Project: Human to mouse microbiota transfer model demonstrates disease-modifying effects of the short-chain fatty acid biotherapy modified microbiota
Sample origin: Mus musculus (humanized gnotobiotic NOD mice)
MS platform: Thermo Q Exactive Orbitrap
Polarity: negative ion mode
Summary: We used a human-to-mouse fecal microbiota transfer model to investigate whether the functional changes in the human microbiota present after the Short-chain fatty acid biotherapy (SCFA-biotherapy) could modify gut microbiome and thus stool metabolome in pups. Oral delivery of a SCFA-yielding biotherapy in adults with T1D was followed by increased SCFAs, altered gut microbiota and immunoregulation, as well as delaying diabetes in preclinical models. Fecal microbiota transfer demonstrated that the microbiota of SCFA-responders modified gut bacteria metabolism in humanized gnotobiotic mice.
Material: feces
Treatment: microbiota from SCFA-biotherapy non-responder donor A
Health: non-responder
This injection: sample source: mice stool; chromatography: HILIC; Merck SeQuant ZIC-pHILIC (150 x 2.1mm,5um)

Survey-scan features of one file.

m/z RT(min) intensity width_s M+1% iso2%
351.1573 4.88 7.4e5 13 - -
271.1918 4.88 7.2e5 8 - -
114.0559 4.88 7.1e5 20 - -
259.1187 4.88 6.7e5 11 - -
222.5929 4.90 2.6e6 5 - -
318.1507 4.90 2.5e6 6 39 -
409.2591 4.90 2.3e6 8 - -
150.0972 4.90 2.3e6 5 - -
219.5879 4.90 2.3e6 5 - -
503.2513 4.90 2.2e6 8 - -
381.1922 4.90 2.2e6 9 - -
324.1570 4.90 2.2e6 8 35 -
210.6279 4.90 2.2e6 5 - -
315.1808 4.90 2.2e6 10 - -
353.1723 4.90 2.2e6 17 - -
393.1669 4.90 2.1e6 10 - -
369.1913 4.90 2.1e6 5 - -
379.2122 4.90 2.0e6 12 - -
441.2143 4.90 2.0e6 9 - -
266.1273 4.90 1.9e6 6 - -
357.2142 4.90 1.8e6 11 - -
115.0763 4.90 1.8e6 11 - -
325.1408 4.90 1.8e6 8 - -
289.1657 4.90 1.8e6 7 - -
235.0810 4.90 1.7e6 5 - -
450.2239 4.90 1.7e6 5 - -
175.0974 4.90 1.6e6 9 - -
355.1753 4.90 1.6e6 8 - -
205.6008 4.90 1.6e6 5 - -
387.1517 4.90 1.5e6 7 - -
224.6090 4.90 1.5e6 6 - -
540.2553 4.90 1.5e6 7 - -
301.1644 4.90 1.5e6 9 - -
307.0833 4.90 1.5e6 19 - -
236.0895 4.90 1.5e6 8 - -
361.1405 4.90 1.4e6 4 - -
379.1025 4.90 1.4e6 50 - -
201.1132 4.90 1.4e6 10 - -
397.1849 4.90 1.3e6 10 - -
336.1565 4.90 1.2e6 5 - -
356.1823 4.90 1.2e6 9 - -
309.0977 4.90 1.2e6 20 - -
215.1112 4.90 1.1e6 10 - -
327.1032 4.90 1.1e6 8 - -
277.1209 4.90 1.1e6 5 - -
311.1485 4.90 1.0e6 7 - -
178.0923 4.90 1.0e6 5 - -
234.0769 4.90 9.4e5 29 - -
173.1182 4.90 8.7e5 8 - -
291.0875 4.90 8.6e5 11 - -
367.1754 4.90 8.6e5 10 - -
360.1563 4.90 7.9e5 10 - -
350.1243 4.90 7.7e5 30 - -
324.1085 4.90 7.6e5 12 - -
363.1805 4.90 7.2e5 13 - -
373.1861 4.91 2.1e6 6 - -
299.1495 4.91 1.6e6 23 - -
278.1033 4.91 1.3e6 19 - -
533.2622 4.91 1.3e6 7 - -
343.1780 4.91 1.0e6 9 - -
439.1990 4.91 1.0e6 7 - -
322.1293 4.91 9.3e5 24 - -
308.1131 4.91 9.1e5 72 - -
280.1188 4.91 8.5e5 8 - -
187.0974 4.91 8.0e5 9 - -
401.2175 4.93 2.4e6 9 - -
185.1060 4.93 1.8e6 7 - -
377.0872 4.93 1.6e6 43 - -
253.1082 4.93 1.5e6 22 - -
316.1868 4.93 1.3e6 9 - -
348.1086 4.93 1.1e6 26 - -
359.1835 4.93 8.9e5 6 - -
375.2026 4.93 8.9e5 11 - -
315.1574 4.93 8.7e5 5 - -
385.1861 4.93 7.3e5 5 - -
129.0557 4.94 2.0e6 42 - -
297.1466 4.94 2.0e6 15 - -
381.2281 4.94 1.8e6 9 - -
200.0929 4.94 1.6e6 19 - -
284.1133 4.94 1.3e6 19 - -
298.1428 4.94 7.8e5 11 - -
320.1139 4.94 7.6e5 31 - -
299.1137 4.94 7.0e5 8 - -
314.1246 4.94 6.9e5 15 - -
367.1516 4.94 6.0e5 8 - -
325.0930 4.96 1.8e6 75 - -
311.0773 4.96 1.3e6 77 - -
227.0926 4.96 9.3e5 27 - -
255.0876 4.96 8.0e5 80 - -
352.1760 4.96 6.9e5 21 - -
237.0774 4.96 6.8e5 36 - -
363.0720 4.96 6.1e5 21 - -
448.1617 4.96 6.1e5 20 - -
374.1246 4.96 4.8e5 10 - -
268.0822 4.97 9.7e5 85 - -
281.0666 4.97 8.8e5 68 - -
477.1964 4.97 6.9e5 10 - -
639.1556 4.97 5.1e5 38 - -
239.0928 4.97 4.8e5 44 - -
293.0668 4.99 1.9e6 18 - -
371.2193 4.99 1.5e6 17 - -
337.0922 4.99 1.4e6 46 - -
339.0724 4.99 8.9e5 36 - -
353.0874 4.99 6.3e5 68 - -
364.1037 4.99 5.7e5 24 - -
180.0666 4.99 4.2e5 72 - -
254.1031 5.00 2.3e6 24 - -
303.0899 5.00 1.3e6 20 - -
364.1408 5.00 4.6e5 6 - -
250.1077 5.00 3.8e5 13 - -
268.1187 5.00 3.2e5 5 - -
87.0086 5.00 3.0e5 8 - -
256.0649 5.02 2.7e6 19 - -
219.1754 5.02 5.1e5 46 - -
281.1023 5.02 5.0e5 15 - -
619.4205 5.02 5.0e5 34 - -
227.1397 5.02 4.9e5 38 - -
403.2703 5.02 4.1e5 4 - -
299.2592 5.02 3.8e5 10 - -
424.2469 5.04 5.6e5 22 - -
433.1135 5.04 3.9e5 13 - -
375.2752 5.04 3.7e5 14 - -
220.0968 5.04 2.9e5 5 - -
233.1023 5.05 4.1e5 5 - -
207.0668 5.05 4.0e5 6 - -
304.1340 5.07 1.4e6 18 - -
257.1383 5.07 7.1e5 15 - -
480.3127 5.07 5.5e5 32 - -
257.1029 5.07 4.2e5 48 - -
347.1361 5.08 2.5e6 22 - -
270.0975 5.08 1.1e6 74 - -
241.1190 5.08 8.4e5 24 - -
237.0598 5.08 7.5e5 20 - -
267.0870 5.08 7.2e5 67 - -
351.1083 5.08 6.9e5 26 - -
265.1196 5.08 5.8e5 34 - -
359.1247 5.08 5.3e5 30 - -
131.0713 5.10 1.3e6 23 - -
367.1028 5.10 1.1e6 61 - -
319.0751 5.10 6.4e5 26 - -
184.0979 5.10 6.4e5 21 - -
272.1612 5.10 6.3e5 32 - -
305.0671 5.10 5.4e5 44 - -
489.2386 5.10 4.1e5 8 - -
326.1240 5.10 4.1e5 31 - -
377.2175 5.10 3.9e5 49 - -
378.1187 5.11 1.4e6 74 - -
293.1511 5.11 1.4e6 26 - -
226.1084 5.11 7.2e5 13 - -
420.1302 5.11 5.0e5 13 - -
180.1081 5.11 4.2e5 16 - -
500.3090 5.11 3.8e5 24 - -
186.1136 5.11 3.6e5 13 - -
286.0931 5.11 3.4e5 6 - -
369.1185 5.11 3.3e5 4 - -
252.0875 5.13 8.5e5 82 - -
271.1187 5.13 7.1e5 22 - -
187.0976 5.13 5.0e5 9 - -
216.0878 5.13 4.4e5 18 - -
143.0714 5.13 4.2e5 12 - -
124.0403 5.13 3.9e5 8 - -
304.1189 5.13 2.7e5 15 - -
333.1913 5.13 2.7e5 5 - -
183.0661 5.14 6.8e5 17 - -
335.1255 5.14 6.4e5 20 - -
292.0828 5.14 5.8e5 38 - -
241.1080 5.14 5.0e5 20 - -
258.0837 5.14 4.7e5 53 - -
192.0668 5.14 4.7e5 66 - -
254.0663 5.14 4.7e5 10 - -
364.1405 5.14 4.5e5 36 - -
393.2273 5.14 4.0e5 17 - -
96.9697 5.14 3.9e5 5 - -
248.0578 5.14 3.4e5 16 - -
329.1596 5.14 2.7e5 15 - -
215.1400 5.16 9.7e5 22 - -
244.0826 5.16 9.0e5 49 - -
274.1298 5.16 4.4e5 41 - -
319.1288 5.16 3.9e5 11 - -
268.1189 5.16 3.4e5 5 - -
186.0770 5.17 1.3e6 76 - -
352.1397 5.17 4.2e5 12 - -
376.1810 5.17 3.9e5 30 - -
259.1553 5.19 1.8e6 31 - -
459.3751 5.19 6.1e5 45 - -
372.2150 5.19 5.1e5 35 - -
297.0615 5.19 4.9e5 51 - -
365.0870 5.19 4.8e5 66 - -
368.1345 5.19 4.7e5 39 - -
277.1217 5.19 4.3e5 44 - -
235.1083 5.19 4.1e5 18 - -
312.1443 5.19 3.9e5 11 - -
314.0678 5.19 3.8e5 34 - -
354.1190 5.19 3.7e5 69 - -
178.5954 5.19 3.4e5 16 - -
287.1499 5.20 1.0e6 44 - -
336.1078 5.20 9.5e5 42 - -
313.1086 5.20 7.6e5 35 - -
397.1128 5.20 6.1e5 49 - -
260.1138 5.20 5.6e5 67 - -
